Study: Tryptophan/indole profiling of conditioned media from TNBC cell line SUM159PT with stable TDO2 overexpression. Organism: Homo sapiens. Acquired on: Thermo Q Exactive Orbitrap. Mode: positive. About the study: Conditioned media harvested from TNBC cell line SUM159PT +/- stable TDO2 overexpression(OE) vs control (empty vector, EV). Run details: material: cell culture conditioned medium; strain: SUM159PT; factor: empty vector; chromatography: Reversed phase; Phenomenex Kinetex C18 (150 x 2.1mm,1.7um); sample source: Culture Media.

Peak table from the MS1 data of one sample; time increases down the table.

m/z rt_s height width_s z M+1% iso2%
143.081 86 2.3e4 37 - - -
88.509 86 2.1e4 4 - - -
92.071 86 2.0e4 26 - - -
90.091 86 2.0e4 35 - - -
150.027 86 2.0e4 36 - - -
142.939 86 1.9e4 33 - - -
165.091 86 1.9e4 17 - - -
193.122 86 1.8e4 7 - - -
143.034 86 1.8e4 6 - - -
130.097 86 1.7e4 19 - - -
146.060 87 4.0e4 2 - - -
159.965 87 2.3e4 2 - - -
199.169 87 2.1e4 36 - - -
96.961 87 2.0e4 28 - - -
138.066 87 1.9e4 27 - - -
117.102 87 1.4e4 6 - - -
141.066 87 1.4e4 5 - - -
138.986 87 1.2e5 41 - - -
606.919 87 7.9e4 32 - - -
111.541 87 7.0e4 3 - - -
100.024 87 6.7e4 44 - - -
84.057 87 5.8e4 4 - - -
116.002 87 5.3e4 40 - - -
217.959 87 4.0e4 13 - - -
207.985 87 3.8e4 34 - - -
198.001 87 3.7e4 34 - - -
171.138 87 3.2e4 4 - - -
159.006 87 3.1e4 39 - - -
236.938 87 3.0e4 32 - - -
321.987 87 2.8e4 13 - - -
129.091 87 2.6e4 15 - - -
96.044 87 2.5e4 34 - - -
112.087 87 2.4e4 29 - - -
126.055 87 2.3e4 25 - - -
241.216 87 2.3e4 39 - - -
90.008 87 2.2e4 3 - - -
104.008 87 2.1e4 8 - - -
128.082 87 2.0e4 16 - - -
252.174 87 2.0e4 13 - - -
159.113 87 1.7e4 3 - - -
114.017 87 1.7e4 3 - - -
190.993 87 2.2e5 39 - - -
176.013 87 1.2e5 41 - - -
141.979 87 8.3e4 40 - - -
82.014 87 3.8e4 42 - - -
163.998 87 2.6e4 26 - - -
187.126 87 2.1e4 35 - - -
100.033 88 6.1e4 12 - - -
188.997 88 2.3e4 10 - - -
128.107 88 1.7e4 12 - - -
103.032 88 1.8e4 12 - - -
103.095 88 1.7e4 18 - - -
126.536 88 1.5e4 12 - - -
110.060 88 1.1e4 11 - - -
246.144 88 4.7e5 2 1 9 -
139.050 88 1.0e5 3 - - -
140.982 88 8.5e4 11 - - -
159.065 88 2.6e4 3 - - -
164.920 88 1.9e4 12 - - -
197.153 88 1.8e4 12 - - -
213.184 88 1.8e4 11 - - -
142.123 88 1.6e4 11 - - -
194.096 88 1.4e4 11 - - -
125.964 88 1.1e4 2 - - -
316.096 89 3.5e4 2 - - -
126.989 89 1.2e4 5 - - -
261.053 89 3.0e4 3 - - -
90.529 90 1.6e4 2 - - -
267.097 91 2.9e5 2 1 14 -
171.993 91 2.4e5 45 - - -
167.977 91 1.3e5 42 - - -
120.044 91 9.8e4 2 - - -
237.086 91 5.7e4 2 - - -
142.948 91 1.6e4 11 - - -
125.082 91 1.3e4 10 - - -
354.284 91 9.6e3 5 - - -
146.961 91 1.5e4 9 - - -
99.092 91 1.3e4 11 - - -
122.547 91 5.1e5 10 - - -
110.522 91 1.2e5 6 - - -
114.558 91 3.6e4 8 - - -
257.040 91 2.6e4 2 - - -
148.097 91 1.7e4 10 - - -
365.883 91 1.6e4 10 - - -
135.101 91 1.5e4 5 - - -
130.533 91 1.5e4 4 - - -
169.960 91 1.5e4 9 - - -
110.016 91 1.1e4 7 - - -
216.018 91 1.0e4 4 - - -
221.092 92 1.2e5 3 - - -
200.145 92 9.3e4 2 - - -
124.043 92 2.0e4 6 - - -
121.101 92 1.2e4 5 - - -
165.031 92 7.3e4 3 - - -
301.473 92 4.0e4 24 - - -
194.048 92 2.6e4 2 - - -
136.021 92 1.3e4 9 - - -
139.976 93 9.7e3 5 - - -
139.050 93 1.3e5 3 - - -
201.008 93 1.2e4 5 - - -
126.955 93 1.2e4 8 - - -
295.128 94 5.4e4 2 - - -
152.047 94 1.4e4 10 - - -
227.164 94 1.0e4 6 - - -
189.123 94 1.9e5 2 - - -
143.118 94 3.3e4 2 - - -
167.963 94 2.4e4 35 - - -
123.117 94 1.7e4 33 - - -
187.133 94 1.7e4 6 - - -
144.138 94 1.4e4 9 - - -
271.226 94 1.1e4 4 - - -
159.962 94 1.1e4 3 - - -
141.066 94 1.1e4 6 - - -
170.977 94 1.0e4 2 - - -
233.149 95 2.1e5 2 - - -
607.922 95 1.1e4 7 - - -
172.097 95 1.1e4 9 - - -
135.003 95 1.0e4 4 - - -
311.123 95 2.6e4 2 - - -
127.112 95 1.6e4 12 - - -
97.028 95 1.3e4 5 - - -
128.951 95 2.3e5 50 - - -
139.050 95 1.7e5 2 1 7 -
111.044 95 1.2e4 4 - - -
145.086 95 9.8e3 6 - - -
266.966 96 1.5e5 38 - - -
330.165 96 4.8e4 3 - - -
91.524 96 1.4e4 11 - - -
186.956 96 2.2e5 44 - - -
251.077 96 1.8e5 2 - - -
137.046 96 1.8e5 2 - - -
246.144 96 1.6e5 2 - - -
176.972 96 9.8e4 39 - - -
273.059 96 4.6e4 2 - - -
296.135 96 2.7e4 2 - - -
102.037 96 1.7e4 3 - - -
215.016 96 1.6e4 11 - - -
242.982 96 1.6e4 11 - - -
143.034 96 1.4e4 6 - - -
141.102 96 1.3e4 4 - - -
88.112 96 1.2e4 5 - - -
103.131 97 3.5e4 7 - - -
101.011 97 1.5e4 6 - - -
121.040 97 7.4e4 3 - - -
80.948 97 1.8e4 12 - - -
139.988 98 4.2e5 6 - - -
182.081 98 1.1e5 2 - - -
194.117 98 3.8e5 2 - - -
221.092 99 1.2e5 2 - - -
110.522 99 9.4e4 2 - - -
160.097 99 3.7e4 2 - - -
86.096 99 2.0e5 3 - - -
173.078 99 1.3e5 2 - - -
151.096 99 1.2e5 3 - - -
158.081 99 5.6e4 5 - - -
260.160 99 4.4e4 2 - - -
129.102 99 3.9e4 2 - - -
311.158 99 5.0e5 1 3 42 -
202.107 99 4.0e5 1 - - -
340.169 99 3.4e5 1 - - -
227.102 99 3.3e5 1 - - -
257.137 99 2.1e5 1 - - -
184.097 99 1.6e5 1 - - -
116.972 99 5.6e4 7 - - -
240.180 100 4.6e5 2 - - -
108.517 100 1.5e5 4 - - -
203.139 100 1.4e5 2 - - -
143.118 100 1.3e5 1 - - -
212.149 100 6.9e4 2 - - -
153.139 100 2.9e5 2 - - -
219.134 100 1.5e5 1 - - -
209.092 100 1.4e5 1 - - -
192.138 100 1.4e5 2 - - -
201.123 100 1.1e5 2 - - -
100.112 100 9.1e4 2 - - -
211.131 100 8.3e4 1 - - -
112.967 100 7.7e4 18 - - -
133.975 100 6.4e4 7 - - -
111.541 100 6.2e4 5 - - -
125.071 100 4.6e4 6 - - -
208.190 100 3.5e4 19 - - -
116.962 100 3.4e4 9 - - -
130.050 100 5.0e5 1 - - -
136.062 100 4.8e5 1 - - -
280.129 100 3.7e5 1 - - -
148.060 100 3.7e5 1 - - -
199.988 100 3.3e5 46 - - -
235.111 100 3.1e5 1 - - -
137.987 100 2.3e5 5 - - -
117.959 100 2.3e5 8 - - -
110.522 100 2.1e5 2 - - -
253.118 100 1.8e5 2 - - -
376.171 100 1.8e5 2 - - -
98.014 100 1.4e5 49 - - -
112.519 100 1.4e5 2 - - -
264.216 100 1.2e5 2 - - -
99.014 100 9.3e4 6 - - -
140.996 100 7.6e4 5 - - -
122.096 100 6.4e4 4 - - -
109.515 100 5.5e4 4 - - -
